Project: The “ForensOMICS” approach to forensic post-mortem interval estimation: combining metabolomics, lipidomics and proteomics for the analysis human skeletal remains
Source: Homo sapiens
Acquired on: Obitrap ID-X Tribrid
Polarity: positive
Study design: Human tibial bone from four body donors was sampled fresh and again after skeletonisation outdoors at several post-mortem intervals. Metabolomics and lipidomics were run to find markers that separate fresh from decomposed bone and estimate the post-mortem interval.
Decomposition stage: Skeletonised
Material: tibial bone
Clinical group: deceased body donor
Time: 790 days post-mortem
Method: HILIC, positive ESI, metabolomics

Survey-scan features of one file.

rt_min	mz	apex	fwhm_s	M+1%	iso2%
2.37	602.4416	1.3e5	20	-	-
2.37	252.1221	9.6e4	9	-	-
2.37	271.1282	9.5e4	7	-	-
2.37	300.1548	8.9e4	5	-	-
2.37	612.7595	8.0e4	6	-	-
2.37	239.1382	7.3e4	4	-	-
2.37	480.4254	7.2e4	18	-	-
2.37	349.1832	7.2e4	5	-	-
2.37	259.1647	7.0e4	4	-	-
2.37	656.5298	6.8e4	23	-	-
2.37	700.5559	6.8e4	19	-	-
2.37	599.8803	6.7e4	6	-	-
2.37	463.2528	6.7e4	4	-	-
2.37	102.1274	6.5e4	4	-	-
2.37	474.2330	6.3e4	7	-	-
2.38	244.2054	1.6e5	3	-	-
2.39	310.1621	9.6e4	5	-	-
2.40	238.1643	1.5e5	3	-	-
2.40	127.0498	1.4e5	3	-	-
2.40	281.1474	1.4e5	6	-	-
2.40	329.0044	1.4e5	7	-	-
2.40	425.3108	7.7e4	28	-	-
2.40	280.1626	7.3e4	11	-	-
2.40	467.3003	6.5e4	6	-	-
2.40	305.1156	6.4e4	2	-	-
2.41	231.1197	1.4e5	3	-	-
2.41	133.0855	1.2e5	7	-	-
2.41	290.1744	1.2e5	4	-	-
2.41	414.2701	8.8e4	6	-	-
2.41	394.3522	7.3e4	23	-	-
2.42	835.5274	2.8e5	3	48	-
2.42	966.5845	2.8e5	3	45	-
2.42	186.2211	1.9e5	3	-	-
2.42	319.1720	1.9e5	5	-	-
2.42	188.0701	1.8e5	3	-	-
2.42	238.1180	1.7e5	4	-	-
2.42	275.1459	1.5e5	4	-	-
2.42	210.1231	1.2e5	4	-	-
2.42	905.6947	1.0e5	23	-	-
2.42	452.2501	9.4e4	8	-	-
2.42	861.6683	9.2e4	22	-	-
2.42	744.5841	9.0e4	9	43	-
2.42	800.5593	8.7e4	6	-	-
2.42	257.1377	7.3e4	3	-	-
2.43	471.7949	1.8e5	3	-	-
2.43	453.7846	8.9e4	10	-	-
2.43	492.8158	8.8e4	5	-	-
2.45	231.0969	3.2e5	3	-	-
2.45	356.2175	2.9e5	6	-	-
2.45	378.2000	2.2e5	6	-	-
2.45	746.6044	1.9e5	5	-	-
2.45	253.0788	1.7e5	3	-	-
2.45	186.1119	1.4e5	5	-	-
2.45	314.1803	1.1e5	4	-	-
2.45	358.2070	9.9e4	8	-	-
2.45	182.0919	9.0e4	4	-	-
2.45	154.0858	8.9e4	5	-	-
2.45	443.2489	7.6e4	2	-	-
2.45	253.1274	7.3e4	3	-	-
2.46	358.2431	3.5e5	3	18	-
2.46	333.1549	3.2e5	3	-	-
2.46	266.1469	3.1e5	3	-	-
2.46	314.2167	3.1e5	5	-	-
2.46	341.2169	1.7e5	3	-	-
2.46	992.7437	1.6e5	22	64	-
2.46	438.3782	1.5e5	4	-	-
2.46	808.5691	1.5e5	3	49	-
2.46	774.5982	1.2e5	3	-	-
2.46	526.4303	1.2e5	12	-	-
2.46	402.2333	1.2e5	3	-	-
2.46	784.5822	1.2e5	3	47	-
2.46	705.0112	1.1e5	21	-	-
2.46	191.0909	1.1e5	3	-	-
2.46	235.1170	1.0e5	3	-	-
2.46	735.0222	1.0e5	6	-	-
2.46	195.1123	1.0e5	5	-	-
2.46	363.1636	1.0e5	6	-	-
2.46	341.1813	1.0e5	7	-	-
2.46	558.4163	1.0e5	20	-	-
2.46	782.5660	9.8e4	4	-	-
2.46	275.1094	9.2e4	5	-	-
2.46	244.1650	8.9e4	4	-	-
2.46	138.0909	8.8e4	4	-	-
2.46	814.6295	8.5e4	5	-	-
2.46	231.0833	7.9e4	4	-	-
2.46	373.1482	7.8e4	2	-	-
2.46	197.1279	7.5e4	4	-	-
2.46	797.9981	7.2e4	7	-	-
2.46	402.2695	7.1e4	2	-	-
2.46	352.1478	7.1e4	5	-	-
2.46	241.1540	6.8e4	18	-	-
2.46	688.4333	6.7e4	5	-	-
2.46	424.3631	6.7e4	12	-	-
2.46	175.0862	6.6e4	3	-	-
2.46	220.0939	2.6e5	3	-	-
2.46	256.1649	2.3e5	8	-	-
2.46	385.2080	2.2e5	4	-	-
2.46	359.1920	2.0e5	4	-	-
2.46	772.5829	1.9e5	3	36	-
2.46	407.1896	1.5e5	4	-	-
2.46	356.1811	1.5e5	5	-	-
2.46	247.1072	1.4e5	3	-	-
2.46	491.8748	1.3e5	3	-	-
2.46	381.1746	1.2e5	4	-	-
2.46	116.0702	1.2e5	8	-	-
2.46	187.0936	1.2e5	3	-	-
2.46	194.1171	1.1e5	5	-	-
2.46	964.7122	1.1e5	6	-	-
2.46	330.1652	1.1e5	5	-	-
2.46	193.0966	1.1e5	3	-	-
2.46	426.2345	1.0e5	4	-	-
2.46	541.2648	9.5e4	2	-	-
2.46	300.2890	8.6e4	4	-	-
2.46	282.1442	8.6e4	5	-	-
2.46	137.0705	8.5e4	6	-	-
2.46	508.4564	8.2e4	14	-	-
2.46	130.0859	8.1e4	6	-	-
2.46	205.0966	7.4e4	4	-	-
2.46	506.3917	7.3e4	5	-	-
2.46	446.2588	7.1e4	6	-	-
2.46	324.1542	6.4e4	6	-	-
2.47	123.0437	2.4e5	3	-	-
2.47	746.5678	2.4e5	5	38	-
2.47	180.1014	2.3e5	4	-	-
2.47	284.1598	1.8e5	10	-	-
2.47	196.0964	9.6e4	4	-	-
2.48	800.5776	2.8e5	3	39	-
2.48	309.0862	2.4e5	3	-	-
2.48	308.1210	2.3e5	5	-	-
2.48	718.5733	2.0e5	5	-	-
2.48	330.2016	2.0e5	6	-	-
2.48	197.0916	2.0e5	4	-	-
2.48	268.1285	1.7e5	6	-	-
2.48	391.0812	1.6e5	3	-	-
2.48	308.2214	1.4e5	3	-	-
2.48	300.1547	1.4e5	5	-	-
2.48	182.0807	1.4e5	3	-	-
2.48	112.0753	1.3e5	5	-	-
2.48	747.6082	1.2e5	5	-	-
2.48	272.1849	1.1e5	4	-	-
2.48	230.1493	9.7e4	6	-	-
2.48	169.0968	9.6e4	12	-	-
2.48	663.4525	8.8e4	24	-	-
2.48	156.1015	8.4e4	7	-	-
2.48	536.4024	7.9e4	11	-	-
2.48	364.1478	7.9e4	12	-	-
2.48	409.2195	7.6e4	7	-	-
2.48	228.2316	6.9e4	5	-	-
2.48	171.1124	6.6e4	7	-	-
2.48	339.2017	6.5e4	9	-	-
2.48	366.2001	6.4e4	9	-	-
2.49	371.1602	2.6e5	3	-	-
2.49	279.1311	1.7e5	5	-	-
2.49	187.1436	6.8e4	3	-	-
2.49	212.1388	6.8e4	6	-	-
2.50	257.1490	2.4e5	4	-	-
2.50	315.2020	1.9e5	4	-	-
2.50	352.1840	1.4e5	5	-	-
2.50	730.5370	1.1e5	3	-	-
2.50	344.1925	1.0e5	4	-	-
2.50	393.1421	9.1e4	3	-	-
2.50	222.1120	8.4e4	2	-	-
2.50	355.2340	7.0e4	2	-	-
2.50	718.5367	6.5e4	4	-	-
2.51	704.5127	3.2e5	6	28	-
2.51	821.5116	3.1e5	3	48	54
2.51	357.3472	2.9e5	3	-	-
2.51	706.5365	2.8e5	3	41	-
2.51	952.5704	2.1e5	3	43	-
2.51	355.1972	1.9e5	3	-	-
2.51	267.1311	1.8e5	4	-	-
2.51	312.1911	1.6e5	5	-	-
2.51	429.2705	1.6e5	4	-	-
2.51	229.1178	1.5e5	5	-	-
2.51	328.1172	1.4e5	3	-	-
2.51	772.5471	1.2e5	3	-	-
2.51	411.2351	1.0e5	4	-	-
2.51	451.2524	1.0e5	3	-	-
2.51	485.2964	1.0e5	2	-	-
2.51	293.1467	1.0e5	5	-	-
2.51	797.4966	8.3e4	16	-	-
2.51	449.2383	7.9e4	3	-	-
2.51	351.2004	7.9e4	7	-	-
2.51	261.1229	7.9e4	2	-	-
2.51	211.1073	7.4e4	12	-	-
2.51	132.1015	6.4e4	7	-	-
2.52	375.1639	2.4e5	3	-	-
2.52	802.5931	2.0e5	6	58	22
2.52	271.1647	1.9e5	5	-	-
2.52	256.1285	1.6e5	4	-	-
2.52	746.5310	1.5e5	3	-	-
2.52	342.2018	8.4e4	3	-	-
2.52	312.1546	7.9e4	8	-	-
2.52	329.2177	7.8e4	5	-	-
2.52	291.1326	6.7e4	8	-	-
2.53	278.1470	3.0e5	3	12	-
2.53	227.1021	2.6e5	4	-	-
2.53	832.0219	1.7e5	4	113	-
2.53	128.0703	1.5e5	6	-	-
2.53	244.1285	1.4e5	3	-	-
